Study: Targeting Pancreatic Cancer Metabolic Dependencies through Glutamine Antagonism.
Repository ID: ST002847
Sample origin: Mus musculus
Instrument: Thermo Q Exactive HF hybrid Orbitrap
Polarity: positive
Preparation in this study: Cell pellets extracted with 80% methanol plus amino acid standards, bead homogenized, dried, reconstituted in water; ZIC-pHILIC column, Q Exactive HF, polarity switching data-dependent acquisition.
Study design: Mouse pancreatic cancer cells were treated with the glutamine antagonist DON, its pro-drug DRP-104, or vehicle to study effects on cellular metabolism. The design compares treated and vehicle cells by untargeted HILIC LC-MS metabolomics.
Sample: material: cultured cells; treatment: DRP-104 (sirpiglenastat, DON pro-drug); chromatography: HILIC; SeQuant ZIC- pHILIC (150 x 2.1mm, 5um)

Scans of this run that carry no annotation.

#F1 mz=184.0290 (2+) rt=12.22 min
mz = [60.0816, 71.0737, 77.9798, 77.9913, 86.0971, 98.9847, 104.1076, 121.8212, 121.8485, 125.0000]
RelativeIntensity = [19.29, 21.67, 3.78, 5.11, 100.00, 42.32, 4.87, 5.57, 4.61, 69.27]

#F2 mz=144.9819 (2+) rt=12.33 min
mz = [62.9299, 77.9677, 77.9797, 77.9942, 78.0028, 121.8202, 121.8433, 121.8602, 121.8718, 121.9664]
RelativeIntensity = [46.02, 11.27, 7.31, 10.28, 7.14, 13.55, 14.94, 8.18, 9.61, 100.00]

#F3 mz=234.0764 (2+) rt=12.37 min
mz = [77.9692, 77.9943, 112.0737, 121.8224, 121.8398, 121.8505, 121.8730, 144.9931, 213.2549, 234.0771]
RelativeIntensity = [29.39, 20.47, 21.72, 30.64, 16.46, 18.81, 18.44, 100.00, 16.56, 83.20]

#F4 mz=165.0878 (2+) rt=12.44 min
mz = [77.9700, 77.9790, 77.9911, 78.0029, 89.0686, 118.0794, 121.8268, 121.8459, 121.8680, 165.0880]
RelativeIntensity = [19.34, 10.12, 19.37, 9.99, 17.20, 100.00, 16.00, 24.82, 21.90, 20.08]

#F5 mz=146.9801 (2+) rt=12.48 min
mz = [64.9281, 77.9673, 77.9771, 77.9848, 77.9897, 121.8198, 121.8396, 121.8543, 121.8633, 123.9645]
RelativeIntensity = [56.98, 28.42, 16.81, 19.58, 28.66, 32.23, 33.72, 16.65, 33.94, 100.00]

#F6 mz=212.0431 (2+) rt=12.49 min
mz = [58.0659, 59.0499, 72.0815, 90.0555, 90.0919, 114.0663, 121.8411, 121.8660, 123.0112, 168.0689]
RelativeIntensity = [100.00, 20.99, 76.78, 35.89, 95.41, 23.41, 23.61, 23.75, 78.84, 37.02]

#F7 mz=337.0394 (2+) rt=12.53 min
mz = [77.9669, 77.9935, 121.8262, 121.8488, 121.8668, 167.0431, 192.9876, 211.4033, 257.0739, 337.0403]
RelativeIntensity = [5.05, 4.58, 4.82, 5.27, 6.94, 8.78, 4.85, 4.57, 18.53, 100.00]

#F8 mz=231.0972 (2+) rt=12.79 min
mz = [70.0659, 77.9573, 77.9653, 77.9786, 77.9851, 77.9891, 121.8202, 121.8472, 121.8673, 231.0975]
RelativeIntensity = [100.00, 4.33, 5.13, 6.54, 5.44, 8.67, 10.61, 10.58, 8.80, 28.91]

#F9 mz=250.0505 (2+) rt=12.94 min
mz = [77.9573, 77.9690, 77.9902, 77.9988, 121.7979, 121.8205, 121.8435, 121.8620, 160.9668, 250.0512]
RelativeIntensity = [23.56, 29.66, 51.32, 27.17, 24.82, 63.18, 47.92, 63.43, 80.62, 100.00]

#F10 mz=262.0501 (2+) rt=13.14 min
mz = [60.0816, 71.0736, 77.9686, 77.9911, 86.0971, 176.9614, 184.9664, 202.9771, 244.0402, 262.0504]
RelativeIntensity = [6.80, 12.30, 7.39, 8.50, 36.38, 52.59, 12.48, 65.53, 12.71, 100.00]

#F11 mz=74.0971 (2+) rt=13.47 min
mz = [74.0972, 77.9581, 77.9677, 77.9732, 77.9784, 77.9831, 77.9914, 77.9959, 78.0036, 93.7185]
RelativeIntensity = [100.00, 9.75, 25.59, 4.88, 16.35, 10.24, 25.44, 6.65, 7.77, 5.49]

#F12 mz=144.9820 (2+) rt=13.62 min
mz = [62.9298, 77.9556, 77.9641, 77.9787, 77.9899, 78.0016, 121.8158, 121.8441, 121.8671, 121.9663]
RelativeIntensity = [49.88, 7.28, 8.15, 10.85, 14.75, 7.18, 12.03, 14.78, 12.99, 100.00]

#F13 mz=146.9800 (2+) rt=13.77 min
mz = [64.9280, 77.9681, 77.9760, 77.9833, 77.9872, 121.8133, 121.8244, 121.8402, 121.8628, 123.9644]
RelativeIntensity = [50.29, 23.66, 16.76, 20.53, 19.69, 19.41, 14.07, 37.94, 29.13, 100.00]

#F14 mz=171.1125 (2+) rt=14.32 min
mz = [77.9681, 77.9778, 77.9910, 78.0025, 121.8205, 121.8405, 121.8654, 121.8887, 125.1074, 171.1128]
RelativeIntensity = [25.32, 14.17, 24.12, 9.26, 24.79, 27.12, 24.35, 8.65, 72.31, 100.00]

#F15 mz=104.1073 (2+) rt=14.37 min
mz = [58.0658, 60.0815, 77.9665, 77.9816, 77.9945, 104.1073, 121.8212, 121.8401, 121.8562, 121.8646]
RelativeIntensity = [4.20, 37.18, 4.73, 5.71, 5.87, 100.00, 9.14, 7.73, 5.49, 7.79]

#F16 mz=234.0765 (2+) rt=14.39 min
mz = [77.9696, 77.9797, 77.9883, 77.9938, 112.0735, 121.8289, 121.8503, 121.8671, 144.9931, 234.0768]
RelativeIntensity = [31.49, 22.94, 16.96, 25.15, 16.91, 18.91, 18.65, 29.17, 95.17, 100.00]

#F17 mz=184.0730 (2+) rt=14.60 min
mz = [60.0815, 71.0737, 77.9687, 77.9902, 86.0970, 98.9846, 121.8216, 121.8639, 124.9999, 184.0732]
RelativeIntensity = [7.27, 8.34, 4.66, 5.34, 43.53, 18.08, 5.33, 5.23, 29.98, 100.00]

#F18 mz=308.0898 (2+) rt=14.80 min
mz = [58.9958, 76.0222, 77.9918, 84.0449, 121.8474, 130.0496, 162.0219, 179.0484, 233.0589, 308.0906]
RelativeIntensity = [27.00, 85.40, 21.55, 50.98, 21.36, 18.85, 66.26, 100.00, 29.61, 37.52]

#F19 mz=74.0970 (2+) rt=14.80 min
mz = [74.0971, 77.9553, 77.9634, 77.9688, 77.9769, 77.9825, 77.9879, 77.9932, 78.0034, 94.4712]
RelativeIntensity = [100.00, 6.76, 4.89, 10.69, 7.43, 4.15, 10.81, 6.05, 3.72, 4.05]

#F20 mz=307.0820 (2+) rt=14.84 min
mz = [77.9681, 77.9892, 78.0010, 84.0450, 121.8186, 121.8372, 121.8610, 130.0499, 177.0322, 231.0426]
RelativeIntensity = [22.36, 20.29, 15.86, 100.00, 25.61, 14.58, 18.49, 71.14, 24.67, 27.59]

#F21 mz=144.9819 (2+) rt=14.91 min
mz = [62.9298, 77.9552, 77.9639, 77.9696, 77.9793, 77.9916, 121.8223, 121.8420, 121.8637, 121.9663]
RelativeIntensity = [51.56, 6.37, 6.71, 7.90, 9.78, 12.59, 13.57, 15.25, 14.76, 100.00]

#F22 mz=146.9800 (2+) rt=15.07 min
mz = [64.9280, 77.9622, 77.9707, 77.9800, 77.9920, 78.0039, 121.8230, 121.8419, 121.8666, 123.9644]
RelativeIntensity = [50.49, 12.98, 21.13, 22.44, 29.76, 10.71, 27.54, 29.47, 29.49, 100.00]

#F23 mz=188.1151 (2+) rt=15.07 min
mz = [77.9694, 77.9788, 77.9908, 84.0449, 121.8239, 121.8427, 121.8648, 133.5966, 165.1125, 183.1494]
RelativeIntensity = [70.95, 55.76, 83.40, 100.00, 64.79, 88.92, 84.28, 89.75, 81.93, 68.12]

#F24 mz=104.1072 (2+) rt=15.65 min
mz = [58.0661, 60.0815, 77.9654, 77.9764, 77.9903, 78.0031, 104.1074, 121.8200, 121.8402, 121.8672]
RelativeIntensity = [4.45, 32.81, 3.58, 2.09, 5.15, 2.10, 100.00, 5.49, 6.74, 4.79]

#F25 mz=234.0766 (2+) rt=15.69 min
mz = [77.9706, 77.9803, 77.9936, 112.0740, 121.8277, 121.8473, 121.8615, 144.9929, 213.2423, 234.0771]
RelativeIntensity = [19.97, 21.40, 15.48, 18.10, 15.94, 27.98, 12.06, 100.00, 14.79, 92.14]

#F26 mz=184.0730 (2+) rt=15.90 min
mz = [77.9847, 77.9909, 78.0006, 86.0970, 98.9847, 121.8164, 121.8396, 121.8616, 124.9999, 184.0734]
RelativeIntensity = [7.78, 9.01, 7.35, 37.84, 17.07, 14.49, 14.71, 14.06, 26.90, 100.00]

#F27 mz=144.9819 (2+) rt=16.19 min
mz = [62.9299, 77.9703, 77.9812, 77.9897, 78.0034, 121.8173, 121.8393, 121.8504, 121.8662, 121.9664]
RelativeIntensity = [52.88, 10.60, 8.35, 11.94, 6.73, 12.62, 14.06, 7.37, 13.78, 100.00]

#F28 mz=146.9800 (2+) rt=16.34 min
mz = [64.9280, 77.9648, 77.9786, 77.9897, 78.0003, 121.8107, 121.8219, 121.8373, 121.8587, 123.9645]
RelativeIntensity = [55.42, 31.08, 17.44, 24.04, 14.42, 13.29, 23.75, 31.71, 33.47, 100.00]

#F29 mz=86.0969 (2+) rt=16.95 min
mz = [69.0707, 77.9574, 77.9635, 77.9692, 77.9759, 77.9808, 77.9851, 77.9907, 77.9993, 86.0971]
RelativeIntensity = [7.63, 1.29, 2.42, 1.72, 1.99, 1.49, 1.34, 3.88, 2.50, 100.00]

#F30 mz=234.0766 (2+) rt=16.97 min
mz = [77.9690, 77.9818, 77.9922, 112.0736, 121.8219, 121.8311, 121.8469, 121.8670, 144.9930, 234.0769]
RelativeIntensity = [9.44, 7.73, 9.97, 23.56, 13.18, 7.13, 11.55, 12.27, 100.00, 98.44]

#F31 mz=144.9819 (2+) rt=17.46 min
mz = [62.9298, 77.9541, 77.9679, 77.9762, 77.9875, 121.8128, 121.8242, 121.8409, 121.8621, 121.9664]
RelativeIntensity = [49.58, 7.17, 13.84, 8.01, 12.21, 8.93, 6.96, 18.05, 15.93, 100.00]

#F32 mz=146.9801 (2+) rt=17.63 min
mz = [64.9280, 77.9667, 77.9782, 77.9929, 78.0017, 121.8254, 121.8369, 121.8482, 121.8657, 123.9645]
RelativeIntensity = [44.46, 27.12, 24.94, 25.81, 14.60, 23.58, 21.50, 25.63, 32.50, 100.00]

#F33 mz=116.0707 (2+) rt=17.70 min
mz = [70.0658, 77.9542, 77.9619, 77.9675, 77.9751, 77.9859, 116.0708, 121.8160, 121.8434, 121.8642]
RelativeIntensity = [100.00, 2.42, 2.48, 3.56, 3.33, 4.66, 12.74, 6.02, 4.05, 4.63]

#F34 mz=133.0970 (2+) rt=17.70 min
mz = [70.0659, 77.9666, 77.9801, 77.9903, 78.0002, 116.0711, 121.8214, 121.8352, 121.8469, 121.8663]
RelativeIntensity = [100.00, 39.40, 19.51, 38.01, 20.17, 24.58, 32.69, 27.37, 25.37, 36.74]

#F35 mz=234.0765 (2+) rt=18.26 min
mz = [77.9653, 77.9763, 77.9857, 112.0737, 121.8162, 121.8379, 121.8564, 144.9928, 213.2332, 234.0767]
RelativeIntensity = [12.60, 9.78, 8.81, 20.79, 12.40, 15.37, 9.14, 96.88, 6.46, 100.00]

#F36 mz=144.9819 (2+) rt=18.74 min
mz = [62.9298, 77.9536, 77.9662, 77.9801, 77.9915, 78.0017, 121.8133, 121.8404, 121.8626, 121.9663]
RelativeIntensity = [51.95, 6.56, 13.57, 8.00, 11.97, 6.26, 9.32, 18.54, 15.06, 100.00]

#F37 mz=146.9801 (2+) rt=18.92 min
mz = [64.9280, 77.9644, 77.9755, 77.9859, 84.0815, 121.8186, 121.8421, 121.8501, 121.8615, 123.9644]
RelativeIntensity = [45.83, 35.96, 27.93, 32.67, 16.92, 29.39, 16.64, 19.64, 35.23, 100.00]

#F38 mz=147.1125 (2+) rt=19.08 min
mz = [77.9542, 77.9663, 77.9786, 77.9877, 77.9933, 84.0814, 121.8181, 121.8416, 121.8609, 130.0860]
RelativeIntensity = [17.55, 31.67, 21.08, 36.45, 18.51, 100.00, 36.67, 32.84, 35.96, 13.28]

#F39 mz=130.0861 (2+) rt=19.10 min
mz = [77.9655, 77.9759, 77.9811, 77.9895, 77.9950, 84.0814, 121.8189, 121.8398, 121.8495, 130.0864]
RelativeIntensity = [9.83, 5.64, 7.39, 6.59, 6.73, 100.00, 9.33, 9.67, 7.97, 13.54]

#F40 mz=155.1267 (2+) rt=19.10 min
mz = [77.9651, 77.9758, 77.9839, 77.9975, 90.0952, 121.8095, 121.8309, 121.8419, 121.8575, 137.1035]
RelativeIntensity = [9.83, 7.24, 7.85, 6.83, 100.00, 7.75, 8.01, 5.24, 13.07, 35.89]

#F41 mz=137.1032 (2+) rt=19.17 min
mz = [60.0575, 77.9636, 77.9734, 77.9865, 77.9986, 90.0952, 121.8191, 121.8383, 121.8630, 137.1035]
RelativeIntensity = [6.32, 11.00, 6.56, 11.62, 6.65, 100.00, 6.38, 12.15, 6.65, 17.98]

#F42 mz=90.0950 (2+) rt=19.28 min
mz = [60.0573, 72.0814, 77.9422, 77.9672, 77.9771, 77.9815, 77.9845, 77.9895, 77.9966, 90.0953]
RelativeIntensity = [26.12, 21.01, 4.53, 8.11, 5.62, 8.15, 4.57, 5.59, 4.44, 100.00]

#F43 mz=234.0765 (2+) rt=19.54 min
mz = [77.9617, 77.9755, 77.9864, 77.9971, 112.0736, 121.8127, 121.8394, 121.8605, 144.9930, 234.0769]
RelativeIntensity = [9.48, 7.46, 9.59, 6.07, 20.46, 11.74, 8.36, 7.75, 100.00, 88.87]

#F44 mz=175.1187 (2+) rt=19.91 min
mz = [60.0564, 70.0658, 77.9644, 77.9746, 116.0710, 121.8109, 121.8318, 121.8575, 158.0924, 175.1190]
RelativeIntensity = [39.23, 100.00, 18.68, 18.81, 38.04, 20.50, 18.96, 23.68, 21.59, 65.58]

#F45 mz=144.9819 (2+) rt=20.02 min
mz = [62.9298, 77.9641, 77.9736, 77.9856, 77.9972, 121.8145, 121.8319, 121.8432, 121.8552, 121.9664]
RelativeIntensity = [50.93, 16.10, 10.61, 17.10, 9.31, 18.09, 12.52, 7.25, 13.49, 100.00]

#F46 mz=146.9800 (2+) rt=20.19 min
mz = [64.9280, 77.9581, 77.9637, 77.9890, 121.8060, 121.8367, 121.8412, 121.8506, 121.8661, 123.9645]
RelativeIntensity = [46.02, 19.37, 18.20, 22.31, 25.37, 26.66, 20.43, 19.48, 18.86, 100.00]

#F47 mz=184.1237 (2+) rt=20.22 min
mz = [64.0509, 74.0729, 75.0763, 77.9740, 77.9849, 121.0802, 121.8152, 121.8339, 121.8547, 184.1241]
RelativeIntensity = [39.67, 93.21, 64.65, 40.28, 47.85, 46.75, 43.36, 63.38, 60.69, 100.00]

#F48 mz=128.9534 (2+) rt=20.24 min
mz = [62.9827, 77.9616, 77.9760, 77.9875, 121.8127, 121.8285, 121.8399, 121.8513, 121.8623, 128.9535]
RelativeIntensity = [22.29, 41.87, 31.62, 29.59, 43.77, 30.54, 34.03, 22.31, 22.61, 100.00]

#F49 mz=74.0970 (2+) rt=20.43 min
mz = [74.0971, 77.9496, 77.9540, 77.9610, 77.9665, 77.9740, 77.9833, 77.9929, 77.9987, 87.6184]
RelativeIntensity = [100.00, 3.29, 5.29, 12.98, 4.56, 11.15, 14.47, 5.84, 5.60, 3.03]

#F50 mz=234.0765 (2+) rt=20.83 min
mz = [77.9616, 77.9717, 77.9844, 112.0733, 121.8084, 121.8287, 121.8549, 144.9930, 213.2206, 234.0771]
RelativeIntensity = [16.13, 11.60, 14.12, 20.54, 14.62, 15.60, 16.65, 100.00, 6.85, 89.75]

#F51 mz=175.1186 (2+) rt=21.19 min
mz = [60.0565, 70.0659, 77.9632, 77.9874, 116.0709, 121.8098, 121.8354, 121.8570, 158.0928, 175.1185]
RelativeIntensity = [35.84, 100.00, 31.57, 23.58, 37.72, 28.71, 37.45, 32.28, 16.66, 68.85]

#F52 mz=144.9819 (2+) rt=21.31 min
mz = [62.9298, 77.9607, 77.9666, 77.9827, 77.9882, 121.8182, 121.8310, 121.8609, 121.9663, 144.9823]
RelativeIntensity = [57.81, 8.17, 9.44, 8.15, 11.21, 11.75, 9.83, 13.17, 100.00, 7.93]

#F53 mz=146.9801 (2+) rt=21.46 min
mz = [64.9280, 77.9639, 77.9733, 77.9851, 121.8112, 121.8220, 121.8299, 121.8403, 121.8636, 123.9644]
RelativeIntensity = [62.01, 38.96, 19.37, 34.13, 32.37, 16.91, 15.91, 38.84, 22.28, 100.00]

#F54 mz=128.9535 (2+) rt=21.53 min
mz = [62.9826, 77.9624, 77.9753, 77.9858, 121.8177, 121.8320, 121.8444, 121.8524, 121.8623, 128.9537]
RelativeIntensity = [21.78, 34.23, 24.60, 39.43, 18.77, 32.18, 20.31, 17.49, 19.07, 100.00]

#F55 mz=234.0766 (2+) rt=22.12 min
mz = [77.9642, 77.9758, 77.9846, 112.0737, 121.8170, 121.8397, 121.8588, 144.9930, 163.0036, 234.0769]
RelativeIntensity = [9.75, 6.45, 6.98, 23.32, 8.59, 9.45, 10.11, 100.00, 5.67, 87.30]

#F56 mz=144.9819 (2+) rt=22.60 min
mz = [62.9299, 77.9616, 77.9731, 77.9819, 77.9906, 121.8057, 121.8285, 121.8468, 121.8570, 121.9664]
RelativeIntensity = [47.71, 12.42, 9.88, 8.07, 10.31, 10.55, 8.98, 12.96, 10.96, 100.00]

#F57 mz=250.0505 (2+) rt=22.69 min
mz = [77.9641, 77.9732, 77.9865, 77.9933, 121.8108, 121.8294, 121.8547, 121.8780, 160.9668, 250.0506]
RelativeIntensity = [34.91, 38.28, 37.23, 18.85, 50.73, 45.53, 51.90, 17.59, 63.57, 100.00]

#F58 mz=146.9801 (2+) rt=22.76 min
mz = [64.9279, 77.9524, 77.9610, 77.9758, 77.9877, 121.8133, 121.8304, 121.8420, 121.8537, 123.9646]
RelativeIntensity = [45.36, 13.82, 20.15, 25.59, 29.35, 38.21, 24.91, 18.35, 30.57, 100.00]

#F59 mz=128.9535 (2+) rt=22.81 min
mz = [62.9824, 77.9620, 77.9675, 77.9784, 77.9860, 77.9990, 121.8160, 121.8378, 121.8631, 128.9536]
RelativeIntensity = [26.49, 14.49, 19.09, 17.50, 30.08, 14.60, 33.01, 37.60, 26.17, 100.00]

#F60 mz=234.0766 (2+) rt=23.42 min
mz = [77.9640, 77.9746, 112.0735, 121.8074, 121.8187, 121.8289, 121.8402, 121.8574, 144.9930, 234.0770]
RelativeIntensity = [11.36, 8.64, 18.43, 6.96, 6.19, 6.05, 7.83, 11.16, 100.00, 89.60]

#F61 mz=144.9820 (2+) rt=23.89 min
mz = [62.9298, 77.9650, 77.9869, 77.9987, 121.8159, 121.8335, 121.8441, 121.8572, 121.8804, 121.9664]
RelativeIntensity = [43.95, 13.35, 15.38, 8.98, 17.05, 11.21, 6.99, 14.42, 7.70, 100.00]

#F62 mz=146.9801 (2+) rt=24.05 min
mz = [64.9280, 77.9701, 77.9834, 77.9884, 121.8140, 121.8272, 121.8351, 121.8522, 121.8623, 123.9645]
RelativeIntensity = [43.33, 16.78, 19.30, 25.90, 24.76, 18.91, 27.39, 19.53, 31.25, 100.00]

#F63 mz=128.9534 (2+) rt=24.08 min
mz = [62.9825, 77.9651, 77.9780, 77.9890, 77.9992, 121.8110, 121.8219, 121.8384, 121.8574, 128.9536]
RelativeIntensity = [30.05, 11.87, 4.93, 10.55, 4.92, 5.94, 4.43, 14.54, 10.94, 100.00]

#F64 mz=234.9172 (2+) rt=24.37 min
mz = [77.9522, 77.9631, 77.9737, 77.9874, 121.8130, 121.8356, 121.8609, 128.9536, 144.9930, 213.1981]
RelativeIntensity = [3.33, 8.26, 6.24, 7.39, 8.84, 9.69, 7.50, 100.00, 4.03, 3.50]

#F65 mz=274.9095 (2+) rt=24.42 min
mz = [77.9633, 77.9857, 77.9964, 121.8152, 121.8330, 121.8569, 128.9536, 212.3486, 234.9179, 274.9098]
RelativeIntensity = [7.57, 8.23, 4.97, 9.23, 9.00, 8.87, 100.00, 5.44, 6.29, 8.50]

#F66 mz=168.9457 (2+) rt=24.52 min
mz = [62.9825, 77.9520, 77.9640, 77.9756, 77.9866, 77.9952, 121.8114, 121.8367, 121.8541, 128.9536]
RelativeIntensity = [3.86, 3.63, 10.35, 7.42, 8.12, 3.12, 8.64, 12.00, 6.95, 100.00]

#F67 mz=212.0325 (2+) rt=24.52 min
mz = [58.0660, 72.0815, 77.9872, 88.0761, 90.0919, 121.8374, 121.8574, 123.0113, 168.0685, 212.0332]
RelativeIntensity = [67.41, 58.43, 16.62, 22.21, 69.23, 21.96, 16.19, 52.69, 23.91, 100.00]

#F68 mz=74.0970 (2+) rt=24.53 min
mz = [54.1443, 74.0971, 77.9423, 77.9539, 77.9657, 77.9771, 77.9860, 77.9915, 77.9953, 78.0004]
RelativeIntensity = [8.57, 100.00, 7.36, 17.98, 38.77, 23.63, 24.77, 9.45, 8.15, 19.36]

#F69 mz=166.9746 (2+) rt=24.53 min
mz = [77.9614, 77.9668, 77.9825, 77.9878, 77.9964, 121.7922, 121.8147, 121.8369, 121.8552, 121.8652]
RelativeIntensity = [35.35, 47.29, 35.89, 69.04, 33.01, 32.62, 91.85, 100.00, 59.28, 32.86]

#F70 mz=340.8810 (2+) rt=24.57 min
mz = [62.9825, 77.9640, 77.9861, 128.9537, 234.9176, 252.9283, 340.8819, 358.8925]
RelativeIntensity = [4.86, 2.03, 2.26, 100.00, 11.60, 4.44, 29.64, 12.79]

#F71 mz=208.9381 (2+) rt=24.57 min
mz = [62.9826, 77.9652, 77.9750, 77.9803, 77.9880, 121.8206, 121.8406, 121.8480, 121.8665, 128.9536]
RelativeIntensity = [4.18, 9.81, 6.88, 4.07, 10.10, 6.75, 12.40, 4.36, 4.61, 100.00]

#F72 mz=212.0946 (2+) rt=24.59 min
mz = [58.0660, 72.0814, 77.9889, 90.0919, 121.8179, 121.8351, 121.8577, 123.0113, 168.0691, 212.0950]
RelativeIntensity = [4.43, 3.12, 1.32, 4.57, 1.41, 1.73, 1.61, 3.06, 1.69, 100.00]

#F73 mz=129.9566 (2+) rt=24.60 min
mz = [62.9826, 77.9656, 77.9759, 77.9835, 77.9892, 77.9962, 121.8143, 121.8365, 121.8612, 129.9571]
RelativeIntensity = [26.90, 29.37, 23.67, 15.37, 25.39, 19.37, 38.33, 38.79, 36.55, 100.00]

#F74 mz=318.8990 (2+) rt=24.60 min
mz = [77.9631, 77.9750, 77.9808, 77.9895, 121.8180, 121.8408, 121.8579, 128.9536, 210.2871, 274.9093]
RelativeIntensity = [40.53, 40.01, 28.12, 48.90, 53.86, 71.44, 46.44, 100.00, 41.72, 56.79]

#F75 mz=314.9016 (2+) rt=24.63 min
mz = [77.9656, 77.9748, 77.9887, 121.8167, 121.8362, 121.8618, 128.9536, 234.9183, 274.9101, 314.9023]
RelativeIntensity = [7.05, 5.17, 8.27, 7.78, 9.12, 7.98, 100.00, 14.45, 46.51, 33.72]

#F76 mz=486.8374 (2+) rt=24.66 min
mz = [62.9825, 77.9881, 121.8357, 128.9536, 210.4707, 340.8820, 358.8899, 380.8728, 446.8458, 486.8382]
RelativeIntensity = [5.24, 3.96, 3.14, 100.00, 3.22, 12.70, 3.39, 4.38, 39.43, 87.65]

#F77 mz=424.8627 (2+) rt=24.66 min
mz = [77.9649, 77.9890, 121.8183, 121.8392, 121.8484, 128.9537, 210.4592, 340.8814, 380.8745, 398.8841]
RelativeIntensity = [20.48, 17.40, 19.30, 25.37, 13.79, 100.00, 17.75, 29.37, 70.85, 24.11]

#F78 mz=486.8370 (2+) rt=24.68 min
mz = [62.9825, 77.9654, 77.9873, 121.8382, 128.9536, 340.8814, 358.8914, 380.8745, 446.8458, 486.8383]
RelativeIntensity = [4.68, 2.52, 2.35, 3.07, 100.00, 11.56, 2.89, 5.16, 38.87, 92.33]

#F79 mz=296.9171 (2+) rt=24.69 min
mz = [77.9633, 77.9759, 77.9817, 77.9859, 77.9915, 109.2153, 121.8111, 121.8354, 121.8472, 121.8658]
RelativeIntensity = [65.23, 67.58, 43.80, 57.42, 54.83, 40.62, 46.34, 100.00, 58.15, 58.74]

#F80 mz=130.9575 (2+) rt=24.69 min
mz = [62.9824, 77.9619, 77.9674, 77.9738, 77.9793, 77.9886, 121.8176, 121.8410, 121.8586, 130.9577]
RelativeIntensity = [25.24, 18.98, 18.02, 25.44, 15.19, 40.11, 36.18, 42.41, 41.58, 100.00]

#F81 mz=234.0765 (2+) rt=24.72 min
mz = [77.9520, 77.9652, 77.9835, 77.9892, 112.0736, 121.8093, 121.8361, 121.8555, 144.9930, 234.0769]
RelativeIntensity = [5.82, 8.60, 5.68, 6.79, 21.50, 5.54, 11.29, 10.12, 100.00, 86.04]

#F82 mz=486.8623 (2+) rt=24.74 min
mz = [62.9825, 77.9638, 121.8157, 121.8362, 128.9536, 340.8816, 358.8904, 380.8744, 446.8458, 504.8513]
RelativeIntensity = [5.36, 2.15, 2.33, 2.65, 100.00, 11.57, 2.93, 5.53, 40.77, 2.65]

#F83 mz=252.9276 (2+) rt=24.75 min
mz = [77.9666, 77.9774, 77.9855, 77.9987, 109.2208, 121.8193, 121.8401, 121.8555, 128.9536, 211.1633]
RelativeIntensity = [26.49, 27.71, 27.91, 18.66, 20.47, 29.57, 42.99, 24.52, 100.00, 21.46]

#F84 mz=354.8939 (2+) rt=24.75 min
mz = [77.9828, 121.8133, 121.8394, 121.8589, 128.9535, 209.8773, 234.9178, 274.9099, 314.9022, 354.8947]
RelativeIntensity = [9.95, 13.57, 10.88, 10.46, 100.00, 7.70, 8.75, 63.92, 47.63, 69.43]

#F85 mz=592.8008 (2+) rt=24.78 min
mz = [62.9825, 77.9648, 77.9853, 121.8100, 121.8385, 128.9536, 446.8466, 486.8378, 552.8113, 592.8025]
RelativeIntensity = [6.26, 3.67, 4.20, 3.72, 3.65, 100.00, 9.72, 12.78, 12.39, 61.23]

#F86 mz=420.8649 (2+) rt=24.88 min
mz = [77.9623, 77.9846, 121.8139, 121.8339, 121.8574, 128.9536, 209.5570, 340.8811, 380.8747, 420.8666]
RelativeIntensity = [15.19, 14.16, 14.31, 15.23, 15.16, 95.65, 21.19, 39.28, 27.73, 100.00]

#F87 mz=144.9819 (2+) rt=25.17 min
mz = [62.9298, 77.9513, 77.9648, 77.9896, 77.9999, 121.8102, 121.8371, 121.8581, 121.8790, 121.9663]
RelativeIntensity = [58.40, 8.50, 18.87, 10.69, 9.47, 16.38, 21.35, 19.67, 8.99, 100.00]

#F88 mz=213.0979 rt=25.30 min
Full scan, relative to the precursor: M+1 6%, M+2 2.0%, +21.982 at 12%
mz = [77.9531, 77.9623, 77.9775, 77.9844, 77.9900, 109.1415, 121.8379, 121.8470, 121.8623, 213.0981]
RelativeIntensity = [4.48, 5.35, 7.82, 3.38, 6.13, 3.74, 13.39, 3.37, 9.49, 100.00]

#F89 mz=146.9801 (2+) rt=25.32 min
mz = [64.9281, 77.9647, 77.9778, 77.9891, 121.8182, 121.8352, 121.8463, 121.8570, 121.8677, 123.9646]
RelativeIntensity = [57.62, 28.71, 29.91, 33.33, 33.18, 25.71, 20.08, 18.53, 17.37, 100.00]

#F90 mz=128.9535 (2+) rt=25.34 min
mz = [61.9747, 62.9825, 77.9680, 77.9785, 77.9862, 77.9995, 121.8189, 121.8395, 121.8490, 128.9537]
RelativeIntensity = [3.91, 30.64, 4.62, 3.78, 7.24, 4.26, 7.26, 9.18, 3.91, 100.00]

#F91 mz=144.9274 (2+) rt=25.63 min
mz = [62.9298, 77.9656, 77.9761, 77.9896, 77.9974, 121.8129, 121.8335, 121.8599, 121.9663, 144.9274]
RelativeIntensity = [46.70, 9.92, 8.80, 6.08, 6.17, 11.87, 11.83, 11.60, 100.00, 9.91]

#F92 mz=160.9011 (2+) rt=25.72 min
mz = [77.9503, 77.9633, 77.9719, 77.9835, 77.9889, 121.7924, 121.8088, 121.8355, 121.8576, 160.9012]
RelativeIntensity = [15.84, 46.24, 25.32, 31.37, 19.24, 15.08, 29.49, 61.67, 50.88, 100.00]

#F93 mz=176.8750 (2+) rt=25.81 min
mz = [77.9637, 77.9763, 77.9863, 77.9973, 109.3541, 121.7970, 121.8122, 121.8384, 121.8579, 176.8751]
RelativeIntensity = [24.82, 13.05, 25.85, 12.96, 9.94, 9.71, 26.68, 25.54, 28.37, 100.00]

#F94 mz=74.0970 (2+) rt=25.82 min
mz = [74.0971, 77.9510, 77.9634, 77.9749, 77.9843, 77.9899, 77.9942, 77.9988, 93.7111, 94.3391]
RelativeIntensity = [100.00, 7.22, 15.95, 14.11, 14.18, 6.03, 5.20, 7.04, 4.13, 4.03]

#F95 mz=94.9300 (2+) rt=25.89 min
mz = [54.0345, 68.0501, 77.9537, 77.9602, 77.9657, 77.9816, 77.9873, 77.9960, 94.9302, 108.8782]
RelativeIntensity = [63.09, 100.00, 29.64, 25.81, 45.60, 26.85, 67.59, 35.06, 98.48, 26.21]

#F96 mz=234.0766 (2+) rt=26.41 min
mz = [77.9635, 77.9778, 77.9893, 112.0736, 121.8175, 121.8342, 121.8448, 121.8562, 144.9929, 234.0768]
RelativeIntensity = [17.32, 17.08, 27.54, 17.94, 30.98, 20.07, 17.26, 20.85, 98.29, 100.00]

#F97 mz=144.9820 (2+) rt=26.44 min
mz = [62.9298, 77.9528, 77.9620, 77.9771, 77.9898, 121.8102, 121.8207, 121.8398, 121.8642, 121.9664]
RelativeIntensity = [46.75, 9.53, 9.17, 9.55, 11.16, 12.95, 7.10, 17.03, 13.67, 100.00]

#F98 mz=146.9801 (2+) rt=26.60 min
mz = [64.9279, 77.9647, 77.9743, 77.9872, 77.9983, 121.8194, 121.8376, 121.8595, 121.8839, 123.9645]
RelativeIntensity = [47.12, 39.31, 26.59, 38.28, 19.15, 30.00, 48.39, 42.72, 12.79, 100.00]

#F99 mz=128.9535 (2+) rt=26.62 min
mz = [62.9825, 77.9647, 77.9734, 77.9794, 77.9904, 77.9920, 121.8379, 121.8509, 121.8603, 128.9536]
RelativeIntensity = [31.86, 23.62, 15.78, 17.43, 12.60, 12.11, 35.45, 10.87, 24.44, 100.00]

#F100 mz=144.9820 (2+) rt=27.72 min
mz = [62.9299, 77.9661, 77.9752, 77.9822, 77.9872, 121.8189, 121.8376, 121.8503, 121.8589, 121.9664]
RelativeIntensity = [50.78, 13.59, 10.08, 10.56, 15.92, 16.28, 18.33, 10.02, 17.87, 100.00]

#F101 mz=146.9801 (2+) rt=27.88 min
mz = [64.9282, 77.9667, 77.9897, 77.9986, 121.8180, 121.8318, 121.8443, 121.8625, 121.8811, 123.9646]
RelativeIntensity = [45.14, 25.54, 37.38, 22.80, 32.25, 25.12, 29.15, 43.70, 21.35, 100.00]

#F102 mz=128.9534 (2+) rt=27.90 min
mz = [62.9825, 77.9647, 77.9787, 77.9846, 77.9904, 121.8162, 121.8333, 121.8440, 121.8561, 128.9536]
RelativeIntensity = [23.79, 25.66, 11.51, 17.86, 11.13, 25.27, 21.66, 12.55, 22.91, 100.00]

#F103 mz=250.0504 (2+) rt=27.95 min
mz = [77.9631, 77.9755, 77.9817, 77.9856, 121.8108, 121.8347, 121.8471, 121.8655, 160.9666, 250.0508]
RelativeIntensity = [26.90, 28.98, 36.84, 21.77, 20.70, 43.09, 46.34, 25.34, 78.96, 100.00]

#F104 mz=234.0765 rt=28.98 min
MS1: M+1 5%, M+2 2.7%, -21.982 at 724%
mz = [77.9594, 77.9807, 77.9866, 77.9954, 112.0734, 121.8361, 121.8528, 144.9929, 163.0035, 234.0768]
RelativeIntensity = [7.17, 7.34, 5.59, 5.18, 22.41, 10.67, 10.83, 100.00, 4.51, 91.06]

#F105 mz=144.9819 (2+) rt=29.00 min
mz = [62.9299, 77.9652, 77.9728, 77.9793, 77.9891, 121.8051, 121.8131, 121.8394, 121.8585, 121.9663]
RelativeIntensity = [60.35, 19.24, 9.27, 17.60, 16.97, 10.09, 20.70, 23.86, 24.41, 100.00]

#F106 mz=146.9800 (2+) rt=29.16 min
mz = [64.9280, 77.9611, 77.9663, 77.9750, 77.9849, 121.8109, 121.8361, 121.8580, 121.8791, 123.9645]
RelativeIntensity = [38.35, 20.00, 14.47, 38.33, 39.21, 37.40, 54.49, 39.92, 15.00, 100.00]

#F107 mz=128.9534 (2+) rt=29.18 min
mz = [62.9825, 77.9566, 77.9627, 77.9777, 77.9840, 77.9922, 121.8103, 121.8336, 121.8495, 128.9537]
RelativeIntensity = [25.17, 16.04, 12.93, 16.24, 20.63, 12.72, 29.59, 23.97, 29.25, 100.00]

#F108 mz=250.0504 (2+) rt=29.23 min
mz = [77.9519, 77.9629, 77.9757, 77.9851, 121.8126, 121.8344, 121.8526, 160.9667, 212.8253, 250.0504]
RelativeIntensity = [27.71, 52.39, 39.79, 48.29, 62.94, 68.60, 37.89, 72.02, 31.25, 100.00]

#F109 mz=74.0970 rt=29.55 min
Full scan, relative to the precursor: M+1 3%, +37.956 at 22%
mz = [50.5533, 54.1541, 58.2373, 62.2843, 66.0080, 74.0972]
RelativeIntensity = [2.53, 2.95, 2.66, 2.40, 2.55, 100.00]
